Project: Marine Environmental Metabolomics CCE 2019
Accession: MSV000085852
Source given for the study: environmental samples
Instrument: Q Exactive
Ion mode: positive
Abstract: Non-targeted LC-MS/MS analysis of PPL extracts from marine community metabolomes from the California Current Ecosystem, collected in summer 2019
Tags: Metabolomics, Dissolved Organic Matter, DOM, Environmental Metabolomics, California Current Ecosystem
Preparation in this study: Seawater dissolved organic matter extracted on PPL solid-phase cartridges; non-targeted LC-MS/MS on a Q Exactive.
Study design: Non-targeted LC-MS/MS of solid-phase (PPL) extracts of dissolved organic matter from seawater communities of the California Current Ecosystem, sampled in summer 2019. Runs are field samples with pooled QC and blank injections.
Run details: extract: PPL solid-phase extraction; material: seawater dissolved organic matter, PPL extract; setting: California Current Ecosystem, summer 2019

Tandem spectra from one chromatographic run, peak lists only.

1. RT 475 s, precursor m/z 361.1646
107.086:15;145.101:17;157.101:14;171.117:19;195.117:15;199.112:12;209.133:18;211.148:14;215.106:12;223.148:14;227.142:16;237.128:14;241.122:14;251.143:13;255.138:19;269.154:21;283.133:14;283.169:18;297.148:23;297.185:22;301.143:18;315.159:31;315.195:16;325.143:12;325.181:18;343.153:34;343.191:31;361.163:100

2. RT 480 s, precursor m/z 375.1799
83.050:11;107.086:12;157.102:11;159.117:14;163.076:10;171.117:14;173.097:13;185.133:12;197.073:24;197.133:11;209.133:11;223.149:13;227.107:12;241.122:13;255.138:13;269.154:20;283.170:19;293.155:12;297.148:16;301.084:16;311.165:25;315.159:15;329.175:29;339.159:17;339.196:11;357.168:24;357.208:19;375.179:100

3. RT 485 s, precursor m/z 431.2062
81.071:45;93.071:50;95.086:60;107.086:80;109.065:53;111.081:50;119.086:47;121.102:71;131.085:60;133.102:60;135.080:50;145.101:48;147.081:62;147.117:45;151.076:48;157.101:61;159.117:59;171.117:45;177.091:48;183.117:61;187.112:51;265.160:47;321.184:48;353.175:59;367.189:49;385.201:57;395.185:56;413.195:100

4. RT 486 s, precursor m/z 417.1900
93.071:15;105.070:12;107.086:17;109.065:13;119.086:14;123.081:14;131.086:10;133.101:15;145.102:11;157.101:15;171.117:15;197.133:12;199.113:10;209.133:11;223.149:10;251.143:10;269.154:10;279.138:10;283.170:12;325.181:11;353.174:15;353.212:17;371.185:13;371.222:13;381.168:11;399.175:21;399.218:14;417.188:100

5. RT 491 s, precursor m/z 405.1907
95.086:19;105.070:16;107.086:31;109.065:18;119.086:19;121.102:16;133.102:19;145.101:24;147.081:20;157.102:16;159.117:16;161.096:15;171.117:21;195.118:21;209.133:19;211.113:16;215.107:18;227.107:16;229.122:16;295.170:22;341.175:29;341.213:25;359.185:26;369.167:30;369.207:18;373.166:17;387.178:38;405.189:100

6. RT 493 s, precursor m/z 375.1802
95.086:14;105.070:15;107.086:21;109.065:15;133.102:13;157.102:17;159.117:19;195.117:15;209.132:20;213.127:17;223.148:14;237.127:13;241.123:15;251.143:15;255.138:18;269.154:22;283.169:16;293.154:15;297.149:16;311.164:26;311.201:20;315.159:19;329.174:37;339.158:15;339.196:16;357.168:42;357.206:29;375.178:100

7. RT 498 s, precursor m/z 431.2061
81.071:16;105.071:14;107.086:16;109.065:12;119.086:17;133.102:14;145.102:20;157.101:12;159.117:13;171.117:16;173.097:16;175.112:13;183.117:11;187.113:12;189.091:12;209.134:14;211.112:11;211.149:11;213.128:12;237.128:12;335.163:11;353.175:12;367.191:15;385.200:18;395.184:18;413.189:28;413.237:14;431.212:100

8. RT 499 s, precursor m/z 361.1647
93.070:16;145.101:18;157.102:21;171.117:18;183.117:19;185.133:19;195.117:17;197.133:19;199.112:18;209.133:18;223.149:21;227.107:16;241.123:19;255.138:27;269.153:23;283.134:21;283.169:20;297.149:36;297.186:42;301.144:19;301.180:19;315.159:38;315.196:27;325.144:16;325.180:20;343.154:39;343.191:48;361.163:100

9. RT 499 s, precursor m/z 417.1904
95.086:11;105.070:10;107.086:12;109.065:14;119.086:17;133.101:12;147.081:14;151.076:10;157.102:13;159.117:12;161.096:10;171.117:15;185.133:10;187.112:12;195.117:10;209.133:10;237.128:11;269.155:11;311.164:10;339.197:10;353.211:13;357.170:10;371.185:18;373.198:11;381.208:10;399.174:21;399.224:22;417.189:100

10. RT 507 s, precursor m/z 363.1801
95.086:21;107.086:27;119.086:26;133.101:25;145.102:23;157.101:24;161.097:23;171.117:24;173.096:24;185.133:26;197.133:24;211.148:23;225.127:26;239.143:23;243.138:32;257.154:34;267.138:22;271.169:28;281.155:24;285.149:36;299.164:35;303.160:26;317.175:36;327.159:28;345.169:57;345.207:26;346.173:21;363.179:100

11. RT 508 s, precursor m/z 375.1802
95.086:12;107.086:18;119.086:13;121.102:12;133.101:13;145.101:16;157.102:15;171.117:15;183.117:14;185.132:15;197.133:15;209.133:17;223.148:15;227.142:12;237.127:12;269.154:17;283.169:19;297.148:14;311.164:27;311.201:21;315.159:15;329.176:23;339.159:15;339.197:17;343.152:15;357.170:29;357.208:19;375.178:100

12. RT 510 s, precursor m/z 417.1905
95.086:16;105.070:16;107.086:17;109.065:16;109.101:14;121.102:21;123.081:13;131.086:13;133.101:15;145.101:14;157.101:13;159.117:22;171.117:13;173.096:15;187.112:12;195.118:14;197.133:12;199.112:14;213.127:12;269.154:13;311.164:16;353.210:21;371.185:13;381.207:14;385.160:14;399.178:21;399.224:27;417.188:100

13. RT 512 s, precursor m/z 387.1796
93.070:7;105.070:7;107.086:7;119.086:8;121.101:8;131.086:7;133.102:8;145.101:8;157.101:8;159.117:7;173.096:6;209.133:7;211.113:7;267.138:7;281.155:9;297.186:6;309.148:7;323.164:7;323.200:6;327.159:7;327.197:7;341.176:9;341.211:7;351.157:7;355.153:7;369.169:10;369.208:18;387.178:100

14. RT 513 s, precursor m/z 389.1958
95.086:12;109.065:13;119.086:16;121.102:18;133.102:16;157.101:18;159.117:15;169.102:14;171.117:14;173.097:19;195.117:15;229.123:13;237.164:14;241.122:13;255.137:16;269.153:14;283.133:14;283.169:14;297.149:14;297.185:17;307.168:14;311.165:14;325.180:23;343.189:13;353.175:33;371.185:41;371.224:13;389.200:100

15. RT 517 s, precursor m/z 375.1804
95.086:16;105.071:14;107.086:18;109.065:13;119.086:15;121.102:19;133.102:17;145.102:17;159.117:13;171.117:16;185.133:14;199.112:14;209.133:15;213.128:15;241.123:16;251.144:15;269.155:18;297.149:18;311.164:23;311.201:16;315.159:16;315.196:13;329.175:18;339.158:17;339.197:16;357.168:38;357.211:26;375.179:100

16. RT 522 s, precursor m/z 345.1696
105.070:10;121.102:11;133.101:14;157.101:12;171.117:13;183.117:16;187.112:10;197.133:11;199.112:11;211.112:16;211.148:10;225.129:18;225.163:11;239.143:14;241.159:10;243.139:12;253.159:11;257.154:13;267.138:13;281.155:18;285.148:17;299.165:26;299.200:13;309.149:15;309.186:12;327.159:30;327.196:25;345.169:100

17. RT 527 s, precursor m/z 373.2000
107.086:4;119.086:5;121.101:4;123.081:4;133.101:5;135.080:3;145.102:6;157.101:5;159.117:4;169.101:4;171.117:4;173.097:4;173.133:4;211.112:5;225.128:6;235.149:3;267.138:4;285.184:4;295.135:3;295.168:4;309.185:8;313.180:5;327.158:4;327.196:5;337.180:6;355.152:5;355.191:12;373.199:100

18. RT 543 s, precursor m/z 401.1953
81.070:8;105.071:9;109.102:8;119.086:11;121.101:9;135.081:9;145.102:8;147.117:9;157.102:8;159.117:9;171.117:8;173.096:10;183.117:11;195.117:10;209.133:12;223.148:9;295.169:12;323.164:9;337.179:13;337.217:11;341.175:10;355.189:10;355.228:9;365.171:9;365.213:10;383.182:13;383.223:17;401.195:100

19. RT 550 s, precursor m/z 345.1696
107.086:21;119.086:18;123.081:15;131.086:15;133.101:16;145.101:19;157.101:24;159.117:19;171.117:21;175.112:15;183.117:17;185.096:15;197.133:22;199.112:18;211.149:19;225.127:23;243.138:16;267.137:20;281.153:35;285.149:32;285.185:17;299.164:32;299.200:19;309.148:15;309.185:20;327.159:40;327.196:30;345.168:100

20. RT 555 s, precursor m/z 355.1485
93.070:9;95.086:9;97.065:9;105.070:11;107.086:9;109.065:8;119.086:13;145.102:11;157.101:9;159.117:8;169.101:8;171.117:12;183.117:7;185.133:8;195.117:11;197.133:8;203.107:7;211.112:7;213.127:7;225.128:9;255.136:11;267.138:7;295.169:8;309.186:9;320.194:7;337.145:7;337.177:19;355.151:100

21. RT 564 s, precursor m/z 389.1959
81.070:13;95.086:20;105.070:12;107.086:15;109.065:12;109.102:14;119.086:16;121.101:13;133.101:16;145.102:18;157.101:13;159.117:12;171.117:21;173.096:12;183.117:13;189.128:12;209.133:16;223.148:14;283.168:13;297.186:12;325.181:16;325.216:13;343.192:16;353.175:15;353.213:12;371.185:23;371.222:18;389.194:100

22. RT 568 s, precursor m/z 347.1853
95.086:22;107.086:24;119.086:23;121.101:40;123.081:23;133.101:24;145.101:23;147.117:20;157.102:25;171.117:26;185.132:30;187.148:24;199.148:20;213.127:24;227.143:26;241.159:21;269.154:28;270.157:21;283.169:37;287.164:30;287.200:25;301.180:38;301.216:36;311.164:29;311.201:37;329.175:49;329.212:29;347.184:100

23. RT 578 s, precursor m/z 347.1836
81.071:18;93.070:18;105.071:16;107.086:30;119.086:19;121.102:19;131.086:19;133.102:19;145.101:25;157.102:19;159.117:22;171.117:21;177.092:16;185.133:16;199.112:18;199.149:16;209.133:21;213.129:18;227.143:25;241.159:16;255.138:17;269.154:25;283.169:19;287.164:22;301.181:27;329.175:28;329.212:22;347.184:100

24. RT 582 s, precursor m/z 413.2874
83.050:2;93.070:3;95.086:3;105.070:3;107.086:5;109.101:5;119.086:3;121.101:4;133.101:3;135.081:2;145.101:3;149.096:3;157.101:5;171.118:2;173.096:3;183.116:3;201.127:3;211.112:3;213.127:3;241.123:2;253.123:2;311.163:3;323.200:2;335.201:3;367.226:3;377.211:3;395.222:6;413.286:100

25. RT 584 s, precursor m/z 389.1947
81.070:15;95.086:17;105.070:16;119.086:20;121.102:17;123.081:16;133.102:18;135.081:15;145.102:19;157.102:18;159.118:15;163.112:14;171.117:15;173.096:16;173.133:14;213.128:15;283.171:16;297.149:18;297.185:14;311.201:21;325.216:21;329.177:14;343.227:18;353.173:22;357.168:14;371.185:20;371.224:25;389.192:100

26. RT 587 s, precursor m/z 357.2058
81.070:13;93.070:9;95.086:10;105.070:11;107.086:13;109.102:11;119.086:14;121.102:9;133.102:10;145.101:12;157.101:14;159.117:11;171.117:12;187.112:8;195.117:9;197.133:8;211.149:9;213.128:9;237.128:10;255.138:10;293.189:9;297.149:9;297.184:8;311.200:15;339.158:9;339.195:25;339.231:8;357.205:100

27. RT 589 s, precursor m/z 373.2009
93.070:4;95.086:5;107.086:5;109.102:4;119.086:5;121.102:5;133.102:5;135.081:5;145.101:6;149.097:5;157.101:6;159.117:5;171.117:6;183.117:5;211.113:6;213.128:6;227.143:5;229.123:5;281.155:5;295.170:5;309.186:5;313.180:6;327.196:6;329.209:8;341.175:5;355.190:11;355.229:6;373.200:100

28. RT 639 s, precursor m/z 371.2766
81.071:20;89.060:11;93.070:12;95.050:9;95.086:14;107.086:10;109.065:9;109.102:20;119.086:11;121.065:20;121.101:14;122.068:10;123.081:9;131.085:10;133.102:9;135.117:15;147.117:17;165.091:12;173.097:11;209.133:11;227.127:10;228.131:20;229.160:10;255.175:11;339.197:10;353.209:11;353.247:14;371.276:100
